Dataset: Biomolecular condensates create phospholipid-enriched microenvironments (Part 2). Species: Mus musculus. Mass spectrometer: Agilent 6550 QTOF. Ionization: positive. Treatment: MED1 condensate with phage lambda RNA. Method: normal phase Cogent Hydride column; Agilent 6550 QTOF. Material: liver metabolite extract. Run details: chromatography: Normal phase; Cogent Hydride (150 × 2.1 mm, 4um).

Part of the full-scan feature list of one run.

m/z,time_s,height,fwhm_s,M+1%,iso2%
623.1,667,3.6e5,9,23,-
331.0,667,1.5e5,36,-,-
857.2,668,9.0e4,6,-,-
235.1,669,8.4e6,8,8,1
217.1,670,6.5e4,11,-,-
185.2,671,6.9e4,9,-,-
132.1,673,1.4e6,7,4,-
316.2,673,4.1e4,5,-,-
348.1,677,7.2e5,10,12,-
139.1,677,1.1e5,12,-,-
141.1,678,4.2e4,5,-,-
189.1,679,2.2e5,22,-,-
143.1,679,7.6e4,27,-,-
171.1,679,7.3e4,12,-,-
233.1,679,5.9e4,23,-,-
235.2,680,5.8e5,10,16,-
104.1,680,2.6e5,9,-,-
254.2,680,7.0e4,10,-,-
307.1,681,2.5e6,18,12,2
292.1,681,2.9e5,30,-,-
125.1,684,7.6e4,6,-,-
249.1,685,1.1e6,8,11,-
187.1,686,5.1e6,8,7,-
240.2,686,8.4e4,9,-,-
210.1,688,7.8e5,8,10,-
125.1,688,1.5e5,7,-,-
201.1,688,5.6e4,16,-,-
127.1,688,5.1e4,8,-,-
226.2,690,3.5e5,8,15,-
122.1,690,2.9e5,9,6,-
352.1,691,6.9e5,8,12,-
60.1,691,2.0e5,8,-,-
366.2,691,6.9e4,7,-,-
157.1,691,6.1e4,13,-,-
239.2,691,5.5e4,8,-,-
613.2,692,5.3e5,10,24,12
307.1,694,7.9e5,6,12,-
143.1,694,4.0e5,8,9,-
288.2,694,1.8e5,8,19,-
177.1,694,1.5e5,7,-,-
138.1,695,1.9e5,7,-,-
212.2,695,1.5e5,7,17,-
124.1,696,6.2e5,7,-,-
111.1,696,2.1e5,10,-,-
428.0,697,7.4e4,10,-,-
102.1,698,2.3e5,7,-,-
190.2,698,1.4e5,6,-,-
235.2,698,1.1e5,5,-,-
139.1,698,5.0e4,11,-,-
97.1,699,6.7e4,8,-,-
216.1,699,4.7e4,8,-,-
118.1,703,1.5e7,14,5,-
176.1,703,2.2e6,13,8,1
315.1,703,5.2e5,12,11,-
122.1,703,1.1e5,7,-,-
629.2,704,5.5e4,9,-,-
351.2,706,1.3e6,82,-,-
337.9,712,4.8e4,9,-,-
367.1,714,2.6e5,75,9,-
191.1,714,1.4e5,8,-,-
59.1,715,2.7e5,124,-,-
277.1,719,5.8e4,8,-,-
205.1,721,6.0e4,7,-,-
158.1,723,4.2e5,11,9,-
146.1,723,5.8e4,9,-,-
156.1,725,1.3e5,9,-,-
202.2,725,1.2e5,11,-,-
144.1,726,1.1e6,10,8,-
138.1,726,1.3e5,11,-,-
260.2,727,5.5e5,9,16,-
191.1,735,2.5e5,8,8,-
143.1,736,6.5e4,20,-,-
365.2,752,1.1e5,120,-,-
177.1,755,1.6e6,8,6,1
246.2,755,2.0e5,14,12,-
173.1,755,1.1e5,66,-,-
247.2,759,1.2e5,20,17,-
205.1,762,1.9e5,9,9,-
186.1,766,1.4e5,11,-,-
248.1,774,6.5e4,8,-,-
232.2,788,2.2e6,10,11,1
129.1,788,1.1e6,16,6,-
276.2,790,5.2e4,10,-,-
489.1,808,5.7e4,9,-,-
309.1,812,6.7e4,55,-,-
224.1,821,5.5e5,23,14,-
306.2,823,1.1e5,9,-,-
261.1,827,2.9e5,9,17,-
262.1,827,7.1e4,9,-,-
218.1,828,5.1e5,11,13,-
194.1,830,4.9e4,19,-,-
290.2,832,5.3e4,9,-,-
276.1,833,1.3e5,8,-,-
118.1,837,4.0e5,16,6,-
276.2,837,4.5e4,10,-,-
249.1,858,4.2e4,277,-,-
248.1,859,5.4e5,11,13,-
371.1,862,1.4e5,266,18,-
385.1,863,4.1e4,214,-,-
204.1,870,4.0e6,11,10,1
189.1,880,5.0e5,221,-,-
141.1,882,5.2e4,15,-,-
131.1,883,6.5e4,209,-,-
247.1,886,1.2e5,297,-,-
190.1,887,4.8e4,214,-,-
292.1,896,4.7e5,370,-,-
162.1,909,5.8e6,11,7,1
147.1,916,6.9e4,18,-,-
258.1,920,3.0e6,11,8,1
336.1,920,3.6e5,11,14,-
362.1,920,7.8e4,11,-,-
132.1,936,1.1e5,332,-,-
307.1,987,6.0e6,319,11,-
309.1,1006,1.3e5,302,-,-
235.1,1012,4.9e5,277,11,-
295.1,1033,5.6e5,335,-,-
160.1,1043,2.8e5,336,-,-
296.1,1045,6.0e4,331,-,-
294.1,1048,3.5e6,333,-,-
930.2,1055,4.8e4,61,-,-
346.0,1065,2.8e5,48,-,-
638.1,1065,5.7e4,56,-,-
146.1,1094,6.6e4,18,-,-
133.1,1102,1.1e5,21,-,-
147.1,1104,1.3e5,24,-,-
317.1,1121,7.2e4,10,-,-
367.1,1148,1.7e5,180,-,-
330.1,1153,1.5e5,89,-,-
337.1,1157,5.3e4,51,-,-
329.1,1158,1.2e6,87,-,-
314.1,1160,2.2e5,84,-,-
160.1,1161,3.8e5,20,9,-
316.1,1166,9.1e5,108,-,-
315.1,1169,9.2e6,109,-,-
317.1,1169,1.8e5,108,-,-
184.1,1181,1.2e5,17,-,-
317.1,1250,7.3e4,6,-,-
315.1,1263,2.9e6,44,-,-
317.1,1278,5.1e4,8,-,-
309.1,1288,8.6e4,127,-,-
309.1,1303,9.1e4,7,-,-
352.2,1329,2.6e5,186,-,-
353.2,1332,4.3e4,179,-,-
351.2,1339,1.8e6,183,-,-
59.1,1346,2.9e5,467,3,-
314.0,1399,2.4e5,189,-,-
236.0,1412,5.3e4,159,-,-
350.2,1413,6.2e4,190,-,-
313.0,1413,6.1e4,184,-,-
315.0,1415,4.6e4,186,-,-
365.2,1416,5.1e5,276,-,-
294.1,1416,4.4e5,8,-,-
328.0,1416,7.2e4,174,-,-
366.2,1420,8.8e4,263,-,-
294.1,1438,4.5e5,21,-,-
235.1,1444,3.0e5,123,-,-
307.1,1448,8.5e6,178,11,-
292.1,1449,1.0e6,158,-,-
174.1,1449,4.8e4,182,-,-
358.0,1449,4.8e4,222,-,-
294.1,1455,5.8e5,15,-,-
309.1,1455,1.7e5,180,-,-
294.1,1469,8.5e5,14,-,-
294.1,1476,9.5e5,7,-,-
294.1,1480,1.0e6,5,-,-
295.1,1499,2.1e5,125,-,-
293.1,1517,1.1e7,125,11,-
316.1,1535,1.6e5,51,-,-
317.1,1550,4.2e4,53,-,-
329.1,1551,4.2e5,179,-,-
314.1,1552,8.2e4,198,-,-
330.1,1556,5.5e4,147,-,-
317.1,1556,4.6e4,11,-,-
315.1,1563,2.1e6,71,-,-
316.1,1572,2.3e5,52,20,-
317.1,1577,4.4e4,4,-,-
317.1,1581,4.2e4,10,-,-
171.1,1590,7.6e4,6,-,-
170.1,1595,2.3e6,9,9,1
198.2,1595,4.8e4,9,15,-
111.1,1596,1.1e5,7,7,9
184.1,1596,7.4e4,6,12,-
136.9,1597,5.6e5,4,3,15
234.9,1597,3.7e5,4,27,23
332.9,1597,3.5e5,4,7,29
208.1,1597,2.4e5,4,10,7
39.0,1597,1.9e5,4,-,-
528.8,1597,9.1e4,4,-,-
407.0,1597,7.8e4,7,11,23
626.8,1597,7.4e4,4,-,-
430.9,1597,6.0e4,4,-,-
444.9,1597,4.8e4,6,14,26
147.1,1597,4.8e4,8,-,-
530.8,1597,4.3e4,4,-,-
156.1,1597,4.1e4,5,17,7
104.1,1598,2.0e6,4,5,-
134.1,1598,2.2e5,4,7,4
369.0,1598,1.4e5,11,11,16
156.1,1598,8.4e4,9,8,8
115.1,1598,6.3e4,5,-,-
178.1,1598,6.1e4,5,21,-
102.1,1598,4.9e4,3,8,-
148.1,1599,6.8e4,11,-,-
157.2,1600,4.9e4,6,14,-
117.1,1604,5.3e4,7,-,-
59.1,1605,3.0e5,12,3,-
365.2,1607,2.6e5,8,17,3
351.2,1608,4.6e5,11,15,3
330.1,1609,9.3e4,24,-,-
661.1,1609,6.6e4,33,23,20
347.1,1609,4.0e4,17,-,-
331.1,1610,1.7e6,35,11,8
345.1,1610,4.6e5,33,-,-
346.1,1612,6.1e4,32,17,-
59.1,1640,6.0e4,40,-,-
330.1,1646,5.7e4,86,-,-
330.1,1697,5.1e4,4,-,-
